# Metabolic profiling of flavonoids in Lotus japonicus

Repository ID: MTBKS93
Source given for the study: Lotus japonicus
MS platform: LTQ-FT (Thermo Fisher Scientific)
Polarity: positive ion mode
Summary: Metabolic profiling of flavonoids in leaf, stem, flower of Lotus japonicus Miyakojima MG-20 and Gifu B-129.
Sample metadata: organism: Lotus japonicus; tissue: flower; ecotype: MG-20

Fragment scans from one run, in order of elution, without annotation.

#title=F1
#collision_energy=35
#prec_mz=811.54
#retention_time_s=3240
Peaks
437.96(89)
666.07(165)
679.88(449)
680.58(365)
722.65(154)
736.36(819)
737.08(999)
788.09(280)
793.13(104)
801.87(171)

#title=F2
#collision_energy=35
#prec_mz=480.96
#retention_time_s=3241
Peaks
438.04(138)
439.05(127)
440.03(999)
441.05(161)
455.09(13)
455.92(29)
457.40(203)
458.79(22)

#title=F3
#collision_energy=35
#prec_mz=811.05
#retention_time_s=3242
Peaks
665.75(101)
666.63(138)
680.10(554)
680.85(143)
681.54(95)
722.67(102)
736.36(875)
736.98(999)
788.06(338)
793.60(119)

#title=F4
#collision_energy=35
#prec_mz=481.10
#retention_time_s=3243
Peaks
438.08(23)
439.05(126)
440.01(999)
440.97(162)
456.61(50)
457.56(148)
458.63(18)

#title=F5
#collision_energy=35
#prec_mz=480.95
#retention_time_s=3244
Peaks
438.05(388)
439.03(126)
440.03(999)
440.97(164)
455.64(55)
456.68(37)
457.55(153)
458.69(17)

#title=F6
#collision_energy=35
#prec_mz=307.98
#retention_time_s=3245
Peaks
174.96(110)
201.98(329)
208.11(76)
209.11(99)
244.03(938)
245.18(252)
265.98(705)
266.97(151)
279.99(999)
281.05(120)

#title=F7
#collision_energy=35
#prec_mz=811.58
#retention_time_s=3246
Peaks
665.98(99)
680.06(489)
680.90(93)
722.57(124)
727.99(63)
736.57(999)
737.48(201)
788.04(183)
793.19(71)
801.64(105)

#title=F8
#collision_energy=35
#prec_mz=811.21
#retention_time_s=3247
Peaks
666.56(64)
679.82(201)
680.50(259)
722.66(131)
727.69(65)
736.62(999)
737.50(201)
788.06(163)
793.81(81)
801.82(61)

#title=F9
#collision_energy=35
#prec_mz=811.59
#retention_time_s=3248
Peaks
665.76(112)
680.08(826)
681.05(207)
722.63(175)
736.33(948)
737.05(999)
738.06(116)
788.02(268)
788.98(170)
801.95(268)

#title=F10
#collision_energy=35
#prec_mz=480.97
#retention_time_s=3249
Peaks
437.99(111)
438.99(120)
439.99(999)
441.00(151)
455.20(12)
456.47(48)
457.56(153)
458.55(17)

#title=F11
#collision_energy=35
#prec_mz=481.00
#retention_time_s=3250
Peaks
438.01(231)
438.99(136)
439.98(999)
440.98(160)
455.12(20)
455.88(29)
456.81(37)
457.58(144)
458.68(20)

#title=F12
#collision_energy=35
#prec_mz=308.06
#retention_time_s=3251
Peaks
175.01(113)
201.97(380)
208.17(94)
209.13(120)
244.07(979)
245.07(219)
265.96(676)
267.01(158)
279.99(999)
281.02(120)

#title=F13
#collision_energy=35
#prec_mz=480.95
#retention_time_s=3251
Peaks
438.00(648)
439.23(194)
440.00(999)
440.97(146)
454.90(21)
455.65(83)
456.74(34)
457.56(156)
458.66(15)

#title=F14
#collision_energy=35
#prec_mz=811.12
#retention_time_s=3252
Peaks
438.03(145)
665.85(100)
666.62(162)
680.07(816)
681.14(157)
722.65(173)
736.34(999)
737.05(960)
737.88(107)
788.10(251)

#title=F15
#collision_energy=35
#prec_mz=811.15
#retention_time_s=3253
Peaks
666.57(131)
680.07(819)
681.09(119)
722.74(125)
736.25(824)
737.04(999)
738.04(104)
788.19(350)
793.25(111)
801.76(139)

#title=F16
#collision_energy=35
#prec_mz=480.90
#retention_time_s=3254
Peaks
437.97(275)
438.93(134)
439.96(999)
440.92(171)
455.63(47)
456.74(40)
457.60(157)
458.71(14)

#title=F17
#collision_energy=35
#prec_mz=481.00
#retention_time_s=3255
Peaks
437.98(21)
438.98(113)
439.98(999)
441.11(173)
456.22(20)
456.91(32)
457.59(144)
458.69(21)

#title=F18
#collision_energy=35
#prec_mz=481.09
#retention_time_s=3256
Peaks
438.06(89)
439.36(232)
440.05(999)
441.06(177)
455.62(16)
456.75(53)
457.56(145)
458.58(24)

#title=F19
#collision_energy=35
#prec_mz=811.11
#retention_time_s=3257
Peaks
665.84(73)
666.59(61)
680.05(509)
681.00(72)
722.55(93)
736.60(999)
737.50(211)
788.06(165)
793.03(90)
801.71(101)

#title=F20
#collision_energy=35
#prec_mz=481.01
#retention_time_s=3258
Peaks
438.03(189)
439.07(128)
440.02(999)
440.98(177)
455.56(34)
456.43(20)
457.42(177)
458.59(15)

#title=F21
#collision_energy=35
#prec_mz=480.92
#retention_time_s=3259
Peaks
438.02(382)
438.99(109)
439.98(999)
440.95(150)
454.95(23)
455.77(45)
457.36(166)
458.57(18)

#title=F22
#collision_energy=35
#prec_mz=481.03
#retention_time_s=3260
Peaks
438.01(17)
439.14(158)
440.04(999)
440.98(172)
455.69(13)
456.74(55)
457.60(162)
458.69(15)

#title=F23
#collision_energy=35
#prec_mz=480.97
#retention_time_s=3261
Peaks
438.04(369)
439.22(165)
440.00(999)
441.03(154)
455.64(53)
456.68(28)
457.57(143)
458.61(22)

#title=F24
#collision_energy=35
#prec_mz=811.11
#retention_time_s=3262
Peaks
438.13(71)
666.15(152)
679.96(569)
680.89(132)
681.84(66)
722.53(208)
736.27(701)
737.07(999)
787.99(184)
802.11(64)

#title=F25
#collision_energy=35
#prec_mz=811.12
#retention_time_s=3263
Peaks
666.00(114)
680.05(644)
680.99(156)
722.62(146)
736.35(999)
736.99(867)
737.98(99)
788.06(267)
789.20(76)
793.18(95)

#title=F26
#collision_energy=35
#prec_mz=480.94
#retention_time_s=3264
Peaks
437.88(32)
439.10(162)
439.96(999)
440.95(179)
456.81(58)
457.54(124)
458.50(22)

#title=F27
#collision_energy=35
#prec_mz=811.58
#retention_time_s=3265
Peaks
437.99(109)
666.06(169)
680.11(714)
681.13(167)
722.75(109)
736.36(925)
737.06(999)
788.10(283)
793.28(114)
801.74(228)

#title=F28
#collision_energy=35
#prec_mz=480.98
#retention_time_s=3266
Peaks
438.01(79)
439.02(116)
440.02(999)
441.11(162)
455.44(16)
456.55(48)
457.54(145)
458.55(16)

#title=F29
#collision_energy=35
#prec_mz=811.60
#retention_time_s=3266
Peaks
666.05(200)
679.83(386)
680.54(364)
722.70(233)
736.37(959)
737.01(999)
738.08(135)
788.04(258)
789.07(109)
801.82(212)

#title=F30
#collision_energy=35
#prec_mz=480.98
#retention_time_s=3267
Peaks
438.01(395)
439.20(201)
440.02(999)
441.00(169)
455.60(66)
456.88(58)
457.61(137)
458.59(21)

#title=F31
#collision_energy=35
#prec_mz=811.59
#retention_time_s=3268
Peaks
438.08(72)
666.11(111)
679.79(191)
680.49(278)
722.63(90)
736.58(999)
737.56(226)
788.10(201)
793.10(44)
801.69(101)

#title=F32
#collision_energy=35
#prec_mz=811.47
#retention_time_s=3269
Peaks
437.97(61)
666.04(92)
680.03(430)
680.87(64)
722.62(86)
736.58(999)
737.53(220)
787.78(69)
788.38(106)
802.13(67)

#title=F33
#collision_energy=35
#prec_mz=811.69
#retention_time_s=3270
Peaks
666.08(139)
680.04(566)
680.97(149)
722.63(140)
736.34(999)
737.12(935)
787.81(177)
788.57(180)
793.14(102)
802.05(205)

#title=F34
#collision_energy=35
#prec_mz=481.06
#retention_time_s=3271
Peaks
437.93(20)
439.04(134)
440.01(999)
440.99(165)
456.92(54)
457.69(116)
458.75(16)

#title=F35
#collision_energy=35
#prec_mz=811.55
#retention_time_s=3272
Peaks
438.04(115)
665.81(112)
680.04(780)
681.13(125)
722.71(219)
736.30(837)
736.96(999)
737.92(135)
788.17(414)
801.73(154)

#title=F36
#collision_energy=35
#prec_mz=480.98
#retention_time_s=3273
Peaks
438.01(113)
439.21(198)
440.02(999)
440.99(177)
455.55(21)
456.72(51)
457.58(156)
458.66(21)

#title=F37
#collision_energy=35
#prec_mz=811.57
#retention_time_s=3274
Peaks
665.96(99)
680.06(400)
681.11(109)
722.58(115)
736.65(999)
737.51(183)
788.05(171)
788.97(45)
793.23(81)
801.84(204)

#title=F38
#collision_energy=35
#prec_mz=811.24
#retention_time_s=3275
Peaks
666.06(51)
666.74(46)
680.02(198)
680.74(224)
722.77(91)
728.29(30)
736.79(999)
788.18(126)
789.09(28)
793.66(59)

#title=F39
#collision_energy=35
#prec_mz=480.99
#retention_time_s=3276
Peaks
437.97(360)
439.21(194)
440.01(999)
440.98(176)
455.55(64)
456.69(39)
457.55(155)
458.56(22)

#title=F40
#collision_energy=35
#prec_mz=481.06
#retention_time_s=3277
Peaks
438.26(19)
439.21(197)
439.99(999)
440.99(163)
456.14(24)
456.79(30)
457.51(172)
458.45(24)

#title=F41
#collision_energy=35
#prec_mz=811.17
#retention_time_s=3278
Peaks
666.01(125)
680.09(462)
681.00(137)
722.34(65)
723.10(69)
736.59(999)
737.53(237)
788.08(156)
793.54(64)
801.71(61)

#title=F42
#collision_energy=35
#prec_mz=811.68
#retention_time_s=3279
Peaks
666.05(104)
679.82(214)
680.64(249)
723.07(75)
736.59(999)
737.54(176)
788.07(139)
788.94(59)
793.41(79)
801.80(142)

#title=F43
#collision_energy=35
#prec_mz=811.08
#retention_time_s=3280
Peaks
438.03(55)
666.10(91)
680.12(445)
681.04(78)
722.59(102)
736.62(999)
737.60(204)
788.10(200)
793.21(60)
801.72(50)

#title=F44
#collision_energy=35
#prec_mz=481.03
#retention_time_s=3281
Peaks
438.04(19)
438.98(120)
439.97(999)
440.99(151)
456.71(32)
457.53(129)
458.49(25)

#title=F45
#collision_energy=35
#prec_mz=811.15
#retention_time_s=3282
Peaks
438.10(67)
680.09(490)
681.12(87)
722.62(119)
736.58(999)
737.62(246)
787.87(82)
788.58(112)
793.10(79)
802.00(57)

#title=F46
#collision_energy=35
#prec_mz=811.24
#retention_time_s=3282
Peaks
666.09(176)
680.03(652)
681.06(169)
722.74(111)
736.33(999)
737.02(828)
788.12(216)
789.03(81)
794.01(85)
801.79(140)

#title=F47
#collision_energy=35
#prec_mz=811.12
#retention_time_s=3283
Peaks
666.03(146)
679.75(305)
680.36(376)
722.64(84)
728.08(90)
736.35(999)
737.07(929)
737.97(101)
788.12(224)
793.46(82)

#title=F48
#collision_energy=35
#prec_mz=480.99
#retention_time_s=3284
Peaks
437.97(30)
439.20(181)
440.02(999)
440.99(180)
456.01(17)
456.79(49)
457.58(144)
458.68(22)

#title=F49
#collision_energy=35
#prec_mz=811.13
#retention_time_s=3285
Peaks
438.05(81)
680.08(730)
681.09(134)
722.32(87)
723.06(97)
736.33(971)
737.16(999)
788.12(250)
793.16(96)
801.71(115)

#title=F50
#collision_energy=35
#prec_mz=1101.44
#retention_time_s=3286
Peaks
485.35(128)
486.31(108)
607.37(97)
647.34(223)
665.32(999)
666.33(126)
892.36(139)
1043.38(400)
1083.55(234)
1084.60(87)

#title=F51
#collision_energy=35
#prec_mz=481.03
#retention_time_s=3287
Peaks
438.08(53)
439.08(128)
439.99(999)
440.97(159)
456.31(29)
456.98(22)
457.60(141)
458.72(20)

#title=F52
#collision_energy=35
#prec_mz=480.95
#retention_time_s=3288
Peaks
438.11(54)
439.24(235)
439.97(999)
440.99(164)
455.95(14)
456.94(55)
457.60(176)
458.66(17)

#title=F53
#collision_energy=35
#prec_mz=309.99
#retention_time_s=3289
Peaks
201.99(161)
204.01(195)
244.04(419)
245.08(214)
246.08(607)
247.08(164)
267.96(535)
280.01(132)
281.16(171)
281.99(999)

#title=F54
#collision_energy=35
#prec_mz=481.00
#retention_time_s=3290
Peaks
437.99(35)
439.07(130)
440.01(999)
441.00(154)
456.74(41)
457.61(161)
458.73(22)

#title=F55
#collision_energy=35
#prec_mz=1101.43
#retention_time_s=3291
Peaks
485.29(110)
486.28(91)
607.24(120)
647.23(190)
665.21(999)
666.24(249)
892.32(165)
1043.40(324)
1083.50(242)
1084.54(88)

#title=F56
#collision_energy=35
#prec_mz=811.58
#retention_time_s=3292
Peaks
438.02(79)
665.85(67)
666.53(55)
680.07(408)
680.89(80)
722.66(101)
736.59(999)
737.51(199)
788.12(198)
802.03(120)

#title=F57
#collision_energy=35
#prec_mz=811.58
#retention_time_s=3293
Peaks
666.50(69)
680.04(443)
680.98(95)
722.61(108)
736.59(999)
737.57(199)
787.85(122)
788.59(94)
793.58(98)
801.74(96)

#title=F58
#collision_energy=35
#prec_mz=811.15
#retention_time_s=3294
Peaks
438.08(57)
666.61(56)
680.09(428)
681.12(102)
722.64(100)
736.61(999)
737.39(152)
787.83(85)
788.55(107)
793.23(64)

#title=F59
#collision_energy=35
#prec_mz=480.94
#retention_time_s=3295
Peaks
438.00(216)
439.19(175)
440.00(999)
441.06(165)
455.54(41)
456.66(39)
457.58(149)
458.63(19)

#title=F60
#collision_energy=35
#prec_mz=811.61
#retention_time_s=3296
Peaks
666.09(78)
679.80(202)
680.57(252)
722.60(112)
736.63(999)
737.54(214)
788.10(166)
793.27(57)
794.13(56)
801.79(125)

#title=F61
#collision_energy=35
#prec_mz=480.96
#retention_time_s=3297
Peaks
437.96(75)
438.98(122)
439.93(999)
441.04(179)
455.94(15)
456.89(54)
457.60(128)
458.73(18)

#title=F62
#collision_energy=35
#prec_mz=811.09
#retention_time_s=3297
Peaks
666.05(119)
679.84(233)
680.47(260)
722.54(109)
723.49(66)
736.56(999)
737.37(196)
787.99(168)
788.93(59)
801.83(78)

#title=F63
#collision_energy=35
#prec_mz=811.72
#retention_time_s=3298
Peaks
666.21(197)
680.11(675)
681.07(138)
722.65(178)
736.38(999)
737.11(985)
788.12(300)
788.98(91)
793.27(95)
801.81(236)

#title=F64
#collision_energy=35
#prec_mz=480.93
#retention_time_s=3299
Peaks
438.04(256)
439.16(179)
440.01(999)
440.98(177)
454.99(17)
455.70(44)
456.90(53)
457.69(125)

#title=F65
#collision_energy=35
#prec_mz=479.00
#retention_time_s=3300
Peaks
437.96(999)
438.99(157)
454.88(36)
455.61(144)
456.57(17)

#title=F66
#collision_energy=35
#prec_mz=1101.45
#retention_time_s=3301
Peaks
485.34(125)
486.30(98)
607.31(76)
647.32(193)
665.30(999)
666.28(129)
892.36(121)
1043.42(341)
1083.52(221)
1084.66(68)

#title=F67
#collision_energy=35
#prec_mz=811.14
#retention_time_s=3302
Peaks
666.17(107)
680.20(464)
681.22(80)
722.75(112)
727.84(43)
736.63(999)
737.62(146)
788.17(164)
793.58(66)
801.69(33)

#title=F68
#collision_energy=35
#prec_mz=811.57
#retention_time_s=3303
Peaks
438.05(45)
666.00(109)
680.15(370)
681.04(87)
722.71(57)
736.66(999)
737.92(73)
787.84(112)
788.48(78)
801.81(131)

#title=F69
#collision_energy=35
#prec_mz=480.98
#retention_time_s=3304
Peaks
438.09(41)
439.18(171)
439.99(999)
441.06(167)
456.68(49)
457.56(136)
458.49(22)

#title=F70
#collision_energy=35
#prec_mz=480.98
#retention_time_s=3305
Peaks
438.09(51)
439.17(177)
440.02(999)
441.05(180)
457.34(194)
458.61(23)

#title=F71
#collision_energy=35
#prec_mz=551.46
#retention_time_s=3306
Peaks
210.22(114)
211.19(89)
324.23(999)
325.20(206)
389.92(93)
438.07(181)
438.80(77)
494.78(213)
495.49(134)
542.55(82)

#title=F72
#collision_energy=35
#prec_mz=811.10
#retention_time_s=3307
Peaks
438.05(55)
666.10(100)
679.80(235)
680.60(307)
723.20(66)
736.58(999)
737.46(202)
788.09(122)
788.97(88)
793.51(107)

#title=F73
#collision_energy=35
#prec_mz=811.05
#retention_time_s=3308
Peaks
666.12(94)
680.07(475)
680.99(116)
723.05(85)
728.04(52)
736.55(999)
737.52(214)
787.84(158)
788.57(98)
793.52(101)

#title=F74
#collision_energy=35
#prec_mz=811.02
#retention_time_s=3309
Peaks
437.99(55)
666.10(130)
679.86(261)
680.55(329)
722.28(52)
722.93(75)
727.65(48)
736.59(999)
737.52(235)
788.10(187)

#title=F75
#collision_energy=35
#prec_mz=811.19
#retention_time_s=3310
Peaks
438.11(59)
666.08(112)
680.13(447)
722.34(65)
722.99(44)
727.88(58)
736.56(999)
737.52(176)
787.89(95)
788.61(90)

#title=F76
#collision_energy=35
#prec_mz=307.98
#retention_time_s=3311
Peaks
174.99(66)
202.02(237)
208.13(58)
209.15(85)
244.00(884)
245.05(349)
265.93(481)
267.01(139)
280.02(999)
281.09(107)

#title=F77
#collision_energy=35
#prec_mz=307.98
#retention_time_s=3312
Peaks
175.04(107)
202.01(311)
208.06(73)
209.16(118)
244.01(977)
245.02(241)
265.87(646)
266.87(150)
280.04(999)
281.10(87)

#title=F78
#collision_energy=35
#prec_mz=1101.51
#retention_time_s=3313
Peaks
485.29(127)
486.27(96)
607.29(93)
647.29(215)
665.32(999)
666.24(171)
892.30(161)
1043.33(348)
1083.58(218)
1084.66(87)

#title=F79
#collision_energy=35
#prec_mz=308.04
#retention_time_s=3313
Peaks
175.00(110)
201.93(335)
208.10(79)
209.08(111)
244.04(905)
245.07(243)
265.93(601)
266.89(113)
279.97(999)
281.08(111)

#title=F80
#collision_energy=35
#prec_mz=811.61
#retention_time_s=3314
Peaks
666.10(94)
679.91(242)
680.60(243)
722.67(107)
736.62(999)
737.52(198)
787.90(90)
788.59(108)
793.28(62)
802.05(75)

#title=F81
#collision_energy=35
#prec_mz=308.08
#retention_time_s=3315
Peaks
174.90(126)
201.97(351)
208.14(66)
209.09(111)
244.08(999)
245.08(238)
265.95(681)
266.90(115)
279.98(977)
281.03(120)

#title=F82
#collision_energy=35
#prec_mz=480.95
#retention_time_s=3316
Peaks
438.03(486)
438.98(110)
440.00(999)
440.99(134)
454.81(20)
455.65(64)
456.80(41)
457.56(135)
458.63(15)

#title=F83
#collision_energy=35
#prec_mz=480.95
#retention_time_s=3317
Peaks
438.10(53)
439.18(173)
440.02(999)
440.98(163)
455.81(16)
456.78(31)
457.57(174)
458.73(22)

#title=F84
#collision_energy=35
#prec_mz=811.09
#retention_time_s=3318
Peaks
438.08(69)
666.70(78)
679.81(258)
680.57(277)
722.74(133)
736.56(999)
737.34(225)
788.11(214)
788.89(61)
793.48(78)

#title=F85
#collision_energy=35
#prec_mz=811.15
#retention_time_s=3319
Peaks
438.18(71)
665.99(88)
679.77(196)
680.59(208)
722.73(138)
736.59(999)
737.44(154)
788.22(129)
793.49(51)
801.82(47)

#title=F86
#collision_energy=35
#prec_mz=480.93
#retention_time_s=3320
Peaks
438.01(256)
438.98(114)
439.98(999)
441.04(152)
454.88(23)
455.60(28)
456.79(51)
457.60(110)
458.43(20)

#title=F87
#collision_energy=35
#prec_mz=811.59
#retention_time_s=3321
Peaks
665.98(197)
680.07(721)
681.03(137)
722.68(152)
736.36(999)
737.05(970)
737.96(126)
788.20(297)
789.11(91)
801.75(248)

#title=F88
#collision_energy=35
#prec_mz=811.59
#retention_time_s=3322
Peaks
437.91(72)
666.13(97)
679.79(207)
680.50(257)
722.37(63)
723.16(90)
736.56(999)
737.54(246)
788.07(225)
801.79(172)

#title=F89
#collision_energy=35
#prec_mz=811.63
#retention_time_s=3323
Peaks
438.16(44)
666.26(93)
679.99(224)
680.82(254)
722.51(50)
723.14(49)
736.80(999)
738.09(46)
788.17(132)
793.63(58)

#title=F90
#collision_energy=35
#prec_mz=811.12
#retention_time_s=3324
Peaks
308.37(106)
680.15(735)
681.15(115)
722.74(158)
736.34(956)
737.05(999)
737.99(201)
787.88(128)
788.66(262)
801.72(132)

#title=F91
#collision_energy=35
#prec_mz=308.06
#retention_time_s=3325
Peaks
175.05(98)
201.99(333)
208.02(97)
209.05(104)
243.98(993)
245.04(300)
265.87(639)
266.88(134)
280.01(999)
281.02(127)

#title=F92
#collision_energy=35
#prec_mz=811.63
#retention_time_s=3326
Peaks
666.03(74)
679.79(237)
680.55(247)
722.35(58)
723.07(63)
736.59(999)
737.63(214)
788.05(205)
793.24(59)
801.79(142)

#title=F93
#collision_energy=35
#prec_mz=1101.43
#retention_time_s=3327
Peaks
485.27(102)
607.34(136)
647.32(222)
648.34(96)
665.29(999)
666.31(305)
892.33(234)
1043.42(347)
1083.48(286)
1084.60(146)

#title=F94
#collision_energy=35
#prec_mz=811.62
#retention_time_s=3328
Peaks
438.02(107)
666.59(117)
680.09(709)
680.99(167)
722.62(166)
736.35(998)
737.06(999)
788.13(300)
793.59(107)
801.78(195)

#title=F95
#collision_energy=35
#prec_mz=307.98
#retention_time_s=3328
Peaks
175.07(109)
202.02(298)
208.08(76)
209.11(100)
244.07(999)
245.04(274)
265.92(737)
266.89(134)
280.03(961)
281.12(130)

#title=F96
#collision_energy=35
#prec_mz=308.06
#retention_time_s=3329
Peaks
175.10(103)
201.96(317)
208.06(102)
209.20(121)
244.08(984)
245.11(249)
265.92(637)
266.99(129)
279.98(999)
281.03(97)

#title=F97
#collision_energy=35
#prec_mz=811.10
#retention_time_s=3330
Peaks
665.74(69)
666.37(72)
679.79(209)
680.44(340)
722.61(103)
736.54(999)
737.44(320)
788.07(126)
793.47(71)
801.83(76)

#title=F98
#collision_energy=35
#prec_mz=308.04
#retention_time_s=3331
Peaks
175.00(107)
202.03(321)
208.10(103)
209.07(122)
244.01(999)
245.04(262)
265.91(660)
266.99(108)
280.06(987)
281.07(118)

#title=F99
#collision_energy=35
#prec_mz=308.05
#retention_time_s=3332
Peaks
174.97(111)
201.98(361)
208.06(75)
209.03(119)
244.07(973)
245.04(250)
265.92(697)
266.86(148)
280.00(999)
281.13(150)

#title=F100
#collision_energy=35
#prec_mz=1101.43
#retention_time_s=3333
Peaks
485.39(120)
486.33(78)
607.23(86)
647.29(215)
665.30(999)
666.29(117)
892.36(120)
1043.36(349)
1083.58(237)
1084.71(68)
